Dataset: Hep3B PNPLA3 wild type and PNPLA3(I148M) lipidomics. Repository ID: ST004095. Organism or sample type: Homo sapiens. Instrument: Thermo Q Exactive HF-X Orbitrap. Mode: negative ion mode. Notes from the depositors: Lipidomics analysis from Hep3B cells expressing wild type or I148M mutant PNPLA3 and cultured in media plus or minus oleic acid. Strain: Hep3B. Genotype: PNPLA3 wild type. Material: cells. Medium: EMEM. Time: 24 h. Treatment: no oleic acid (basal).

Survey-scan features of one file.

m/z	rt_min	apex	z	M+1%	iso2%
1570.0836	11.03	3.7e5	1	82	-
720.4988	11.04	4.0e5	1	58	-
783.9042	11.04	2.9e5	-	-	-
1546.0883	11.04	2.5e5	1	101	-
834.5329	11.04	1.5e5	-	-	-
776.1718	11.06	3.6e5	-	-	-
1641.0936	11.06	3.0e5	1	105	-
716.4886	11.06	2.1e5	-	-	-
928.6054	11.06	1.9e5	-	-	-
777.9333	11.07	2.8e5	-	-	-
722.5367	11.07	2.6e5	-	-	-
206.6399	11.08	2.3e5	-	-	-
827.1265	11.08	1.9e5	-	-	-
826.1324	11.10	3.4e5	3	200	-
833.5277	11.10	3.4e5	-	-	-
956.5206	11.10	2.5e5	-	-	-
1626.0929	11.10	2.2e5	-	-	-
206.6454	11.10	2.1e5	-	-	-
785.5185	11.10	2.0e5	-	-	-
768.5466	11.11	4.0e5	-	-	-
761.5771	11.11	2.2e5	-	-	-
819.6785	11.13	3.8e5	-	-	-
746.5137	11.13	3.1e5	-	-	-
838.5455	11.13	2.1e5	-	-	-
1634.1363	11.14	2.7e5	1	106	86
756.4792	11.17	3.3e5	1	58	-
1587.1286	11.17	2.4e5	-	-	-
685.4818	11.19	2.1e5	-	-	-
920.5650	11.20	3.1e5	1	55	-
1643.1054	11.20	2.2e5	-	-	-
1593.0941	11.23	2.8e5	1	78	-
248.9602	11.23	1.7e5	-	-	-
439.4153	11.23	1.6e5	-	-	-
1566.0714	11.24	3.7e5	1	132	-
793.6279	11.24	2.3e5	-	-	-
734.4976	11.24	2.1e5	-	-	-
853.6282	11.24	1.8e5	-	-	-
836.5822	11.24	1.7e5	-	-	-
782.4958	11.26	3.2e5	-	-	-
212.9788	11.26	2.2e5	-	-	-
302.8281	11.27	2.2e5	-	-	-
1428.0071	11.30	2.0e5	-	-	-
733.6852	11.30	1.9e5	-	-	-
522.4889	11.30	1.5e5	-	-	-
732.6962	11.32	3.7e5	-	-	-
710.6495	11.32	2.9e5	-	-	-
303.2330	11.32	2.8e5	-	-	-
1601.0614	11.32	2.7e5	-	-	-
689.5612	11.32	2.6e5	-	-	-
745.4080	11.32	1.9e5	-	-	-
868.4661	11.33	3.8e5	-	-	-
744.3898	11.33	3.5e5	-	-	-
248.9732	11.33	1.3e5	-	-	-
758.4012	11.36	3.6e5	-	-	-
764.4197	11.36	3.4e5	-	-	-
802.9694	11.36	3.1e5	-	-	-
795.9756	11.36	2.6e5	-	-	-
302.8331	11.36	2.3e5	-	-	-
1562.1266	11.37	4.1e5	-	-	-
770.7200	11.37	3.0e5	-	-	-
731.6226	11.37	2.2e5	-	-	-
848.5447	11.39	3.8e5	-	-	-
894.4829	11.39	3.0e5	-	-	-
221.6438	11.39	2.6e5	-	-	-
221.3873	11.40	3.7e5	-	-	-
764.1483	11.40	3.6e5	-	-	-
221.3935	11.40	3.4e5	-	-	-
802.9874	11.40	2.4e5	-	-	-
200.6402	11.40	2.3e5	-	-	-
1518.0741	11.40	2.2e5	-	-	-
200.6449	11.40	1.7e5	-	-	-
221.6385	11.42	2.7e5	-	-	-
894.2949	11.42	2.7e5	-	-	-
229.9369	11.42	2.0e5	-	-	-
1669.1250	11.43	3.7e5	1	74	-
1513.0494	11.43	2.8e5	1	90	-
802.1538	11.43	2.0e5	-	-	-
788.5273	11.46	3.3e5	1	56	-
1481.0433	11.46	2.5e5	-	-	-
815.5069	11.46	2.2e5	-	-	-
1506.0706	11.46	2.2e5	-	-	-
1299.7789	11.47	1.5e5	1	90	-
1587.1412	11.49	3.0e5	-	-	-
214.4337	11.50	2.4e5	-	-	-
932.5180	11.50	1.5e5	-	-	-
773.5756	11.50	1.1e5	-	-	-
844.4666	11.52	1.9e5	1	44	-
397.3686	11.52	8.4e4	-	-	-
1586.1350	11.53	3.4e5	-	-	-
850.4834	11.53	1.6e5	-	-	-
714.1624	11.53	1.4e5	-	-	-
1446.0512	11.53	1.3e5	1	80	-
455.4106	11.53	9.6e4	-	-	-
1499.0873	11.55	3.7e5	-	-	-
938.5359	11.55	1.3e5	-	-	-
1541.0591	11.55	1.3e5	-	-	-
720.1090	11.55	1.2e5	-	-	-
1430.0204	11.56	2.1e5	1	81	-
1456.0366	11.58	2.3e5	1	79	-
1566.0721	11.58	1.1e5	-	-	-
